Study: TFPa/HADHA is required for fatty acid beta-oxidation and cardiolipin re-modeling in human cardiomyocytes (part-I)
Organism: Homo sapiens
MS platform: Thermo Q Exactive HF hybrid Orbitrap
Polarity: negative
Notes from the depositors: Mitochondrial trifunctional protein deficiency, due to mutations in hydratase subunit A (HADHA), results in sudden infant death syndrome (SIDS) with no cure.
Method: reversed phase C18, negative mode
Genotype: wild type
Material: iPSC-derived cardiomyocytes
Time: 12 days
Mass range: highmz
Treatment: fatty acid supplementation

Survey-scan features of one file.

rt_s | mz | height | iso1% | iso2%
348 | 1610.1368 | 2.0e4 | - | -
349 | 1965.3634 | 9.9e4 | 131 | 87
349 | 1987.3470 | 4.0e4 | 133 | 84
349 | 1444.0753 | 9.7e4 | 92 | -
349 | 1460.1060 | 5.2e4 | 64 | -
349 | 1516.0648 | 4.7e4 | 74 | -
349 | 1541.1630 | 3.1e4 | - | -
349 | 1500.0463 | 2.5e4 | - | -
349 | 1458.1014 | 2.4e4 | - | -
349 | 1344.0816 | 9.5e4 | 81 | 45
349 | 1491.0813 | 3.3e4 | - | -
349 | 1332.1007 | 2.2e4 | - | -
350 | 1240.0569 | 1.1e5 | 85 | 45
350 | 1832.2924 | 3.7e4 | 95 | -
350 | 1628.1615 | 2.3e4 | 99 | -
350 | 1556.0632 | 2.2e4 | 89 | 99
350 | 1257.0722 | 1.7e4 | - | -
350 | 1540.1121 | 7.5e4 | - | -
350 | 1309.0867 | 1.9e4 | - | -
350 | 1541.0942 | 4.4e4 | - | -
350 | 1440.0810 | 2.2e4 | 78 | -
350 | 1433.0832 | 1.9e4 | - | -
350 | 1282.0688 | 1.9e4 | 96 | -
350 | 1567.0913 | 1.8e4 | - | -
350 | 1256.0693 | 7.4e4 | - | -
350 | 1550.0462 | 4.1e4 | - | -
350 | 1349.0734 | 2.9e4 | - | -
350 | 1834.2971 | 2.2e4 | - | -
350 | 1252.8801 | 1.9e4 | - | -
350 | 1347.0687 | 5.7e4 | - | -
350 | 1510.1231 | 4.9e4 | - | -
350 | 1332.0841 | 3.9e4 | 72 | -
350 | 1452.8684 | 3.9e4 | - | -
350 | 1462.1555 | 2.6e4 | - | -
350 | 1308.0861 | 2.3e4 | - | -
350 | 1885.3130 | 2.1e4 | - | -
350 | 1266.0706 | 2.1e4 | - | -
350 | 1593.1283 | 2.0e4 | - | -
350 | 1237.0579 | 2.0e4 | - | -
351 | 1322.9024 | 2.8e4 | - | -
351 | 1579.9729 | 2.5e4 | - | -
352 | 1287.0752 | 5.2e4 | 104 | 55
352 | 1317.0922 | 4.4e4 | 60 | -
352 | 1352.8657 | 2.3e4 | - | -
352 | 1388.9657 | 2.2e4 | - | -
352 | 1318.8529 | 2.0e4 | - | -
352 | 1244.8165 | 1.8e4 | - | -
352 | 1278.0697 | 1.4e5 | 79 | 50
352 | 1363.9473 | 7.0e4 | 121 | 60
352 | 1469.1273 | 6.3e4 | - | -
352 | 1882.3116 | 5.8e4 | 97 | 70
352 | 1453.2976 | 5.3e4 | - | -
352 | 1551.2006 | 4.8e4 | 79 | -
352 | 1502.3849 | 4.6e4 | - | -
352 | 1574.1739 | 3.3e4 | - | -
352 | 1321.8964 | 3.1e4 | - | -
352 | 1474.1611 | 2.8e4 | 93 | -
352 | 1334.0945 | 2.8e4 | 82 | -
352 | 1284.0638 | 2.8e4 | 36 | -
352 | 1262.8296 | 2.7e4 | - | -
352 | 1320.8598 | 2.5e4 | - | -
352 | 1466.0917 | 2.2e4 | 95 | -
352 | 1336.8708 | 2.1e4 | 52 | -
352 | 1856.2894 | 2.1e4 | - | -
352 | 1278.8250 | 1.9e4 | - | -
352 | 1501.8677 | 1.3e5 | - | -
352 | 1524.1721 | 1.2e5 | 123 | 51
352 | 1249.8598 | 1.1e5 | 68 | 41
352 | 1213.7662 | 9.9e4 | 73 | 36
352 | 1518.1004 | 7.2e4 | - | -
352 | 1490.0982 | 5.9e4 | 85 | -
352 | 1274.8852 | 5.4e4 | - | -
352 | 1412.1453 | 5.1e4 | 57 | -
352 | 1571.1319 | 3.6e4 | - | -
352 | 1389.9667 | 3.1e4 | - | -
352 | 1220.7857 | 2.7e4 | - | -
352 | 1316.0829 | 7.4e4 | - | -
352 | 1600.0600 | 7.2e4 | 89 | 50
352 | 1348.0702 | 4.6e4 | - | -
352 | 1501.8034 | 4.6e4 | - | -
352 | 1276.8826 | 4.2e4 | - | -
353 | 1585.0182 | 2.3e4 | - | -
353 | 1275.8891 | 5.0e4 | - | -
353 | 1516.1091 | 1.0e5 | 111 | -
353 | 1606.0761 | 2.7e4 | 93 | -
353 | 1313.0917 | 2.1e4 | 91 | -
353 | 1290.8248 | 1.8e4 | - | -
353 | 1414.1476 | 1.8e4 | - | -
353 | 1423.0962 | 1.8e4 | - | -
353 | 1260.8164 | 1.7e4 | - | -
354 | 1668.2278 | 3.5e4 | 107 | -
354 | 1554.1183 | 1.3e5 | 89 | -
354 | 1614.1834 | 8.8e4 | 108 | 66
354 | 1608.0780 | 1.9e4 | 62 | -
354 | 1457.1068 | 1.1e5 | 31 | -
354 | 1459.1613 | 6.5e4 | - | -
354 | 1451.0587 | 3.5e4 | - | -
354 | 1580.1435 | 2.1e4 | - | -
354 | 1644.1504 | 1.9e4 | 80 | -
355 | 1670.1642 | 4.4e4 | 104 | 63
355 | 1327.1036 | 2.8e4 | - | -
355 | 1356.8710 | 2.4e4 | - | -
355 | 1618.2013 | 3.9e4 | - | -
355 | 1561.2058 | 2.6e4 | - | -
355 | 1694.2388 | 1.9e4 | - | -
355 | 1498.1157 | 8.6e4 | - | -
355 | 1655.2703 | 4.6e4 | 97 | 62
355 | 1373.0819 | 4.3e4 | 89 | 51
355 | 1568.0928 | 3.8e4 | 121 | -
355 | 1399.8659 | 3.5e4 | 78 | 38
355 | 1646.1597 | 3.0e4 | 81 | 56
355 | 1629.2542 | 2.5e4 | 92 | 73
355 | 1493.1142 | 2.5e4 | - | -
355 | 1406.0895 | 1.8e4 | 67 | -
355 | 1431.0946 | 1.2e5 | 43 | 12
355 | 1413.8842 | 1.0e5 | 90 | 41
355 | 1277.0877 | 1.0e5 | 108 | -
355 | 1461.1742 | 9.4e4 | 57 | -
355 | 1460.1667 | 6.3e4 | - | -
355 | 1327.8460 | 5.8e4 | 83 | -
355 | 1527.1858 | 5.6e4 | - | -
355 | 1593.1899 | 5.1e4 | - | -
355 | 1606.1760 | 5.1e4 | 90 | 49
355 | 1450.0568 | 3.3e4 | - | -
355 | 1387.8677 | 3.2e4 | 76 | -
355 | 1641.2586 | 2.4e4 | 115 | 57
355 | 1581.1289 | 2.2e4 | - | -
355 | 1576.2783 | 3.8e4 | 100 | 43
355 | 1620.1550 | 3.5e4 | 97 | -
356 | 1553.2053 | 7.6e4 | 91 | 53
356 | 1499.1441 | 3.6e4 | - | -
356 | 1389.8437 | 1.9e4 | - | -
356 | 1594.1344 | 7.8e4 | 101 | -
356 | 1570.1318 | 6.6e4 | - | -
356 | 1632.2077 | 4.6e4 | 116 | -
356 | 1644.2299 | 3.6e4 | 88 | -
356 | 1329.8524 | 2.2e4 | - | -
356 | 1533.1522 | 2.1e4 | - | -
357 | 1658.2364 | 5.4e4 | 105 | 65
357 | 1647.2322 | 3.4e4 | 102 | 54
357 | 1636.1826 | 3.2e4 | - | -
357 | 1635.2109 | 3.2e4 | - | -
357 | 1612.1522 | 1.7e4 | 92 | -
357 | 1532.1487 | 4.8e4 | - | -
357 | 1619.2048 | 3.3e4 | - | -
357 | 1566.2133 | 6.4e4 | - | -
358 | 1462.1181 | 1.3e5 | 90 | -
358 | 1650.1897 | 1.2e5 | 91 | 51
358 | 1571.1384 | 1.0e5 | 78 | 66
358 | 1596.1454 | 7.3e4 | 88 | 65
358 | 1551.1379 | 4.9e4 | - | -
358 | 1592.2294 | 3.7e4 | 87 | -
358 | 1637.1804 | 3.6e4 | - | -
358 | 1497.9048 | 3.2e4 | 90 | 34
358 | 1653.1721 | 3.1e4 | 45 | -
358 | 1578.1618 | 2.6e4 | - | -
358 | 1668.1746 | 2.5e4 | 70 | -
358 | 1602.1708 | 2.4e4 | 93 | -
358 | 1642.1377 | 2.2e4 | 84 | -
358 | 1732.1941 | 1.8e4 | 109 | 65
358 | 1587.1929 | 3.8e4 | - | -
359 | 1561.2108 | 8.9e4 | 96 | -
359 | 1265.8463 | 7.2e4 | 74 | 36
359 | 1676.2077 | 6.4e4 | 103 | 54
359 | 1692.2192 | 3.7e4 | 65 | -
359 | 1616.2247 | 3.4e4 | - | -
359 | 1526.1542 | 3.1e4 | - | -
359 | 1354.1243 | 2.5e4 | 78 | 43
359 | 1713.2759 | 2.5e4 | 108 | 72
359 | 1613.2163 | 1.8e4 | - | -
359 | 1588.2129 | 1.8e4 | - | -
359 | 1662.1877 | 1.7e4 | - | -
359 | 1617.2510 | 1.2e5 | 100 | 48
359 | 1699.2641 | 3.2e4 | 122 | 63
359 | 1589.2399 | 2.0e4 | - | -
360 | 1638.1681 | 5.1e4 | - | -
360 | 1680.3393 | 3.4e4 | 112 | 65
360 | 1624.1464 | 3.1e4 | - | -
360 | 1663.2017 | 2.0e4 | - | -
360 | 1548.1333 | 1.3e5 | 81 | 41
360 | 1517.1672 | 8.8e4 | 27 | -
360 | 1690.2226 | 4.9e4 | 92 | -
360 | 1687.2406 | 3.7e4 | - | -
360 | 1666.3118 | 2.6e4 | 87 | 50
360 | 1552.1632 | 5.0e4 | - | -
360 | 1567.1992 | 4.9e4 | - | -
360 | 1725.2775 | 3.6e4 | 112 | 61
360 | 1739.2922 | 3.0e4 | 95 | 62
361 | 1496.1065 | 8.2e4 | 96 | 58
361 | 1554.1902 | 4.5e4 | - | -
361 | 1688.2373 | 4.2e4 | - | -
361 | 1612.1291 | 3.5e4 | 144 | 84
361 | 1628.2183 | 2.8e4 | 92 | 80
361 | 1642.2456 | 4.2e4 | - | -
361 | 1442.1132 | 2.1e4 | - | -
362 | 1555.2019 | 3.7e4 | - | -
362 | 1553.1827 | 6.2e4 | - | -
362 | 1303.1004 | 4.2e4 | 79 | -
362 | 1301.0859 | 2.5e4 | 99 | -
362 | 1793.2276 | 1.9e4 | 72 | -
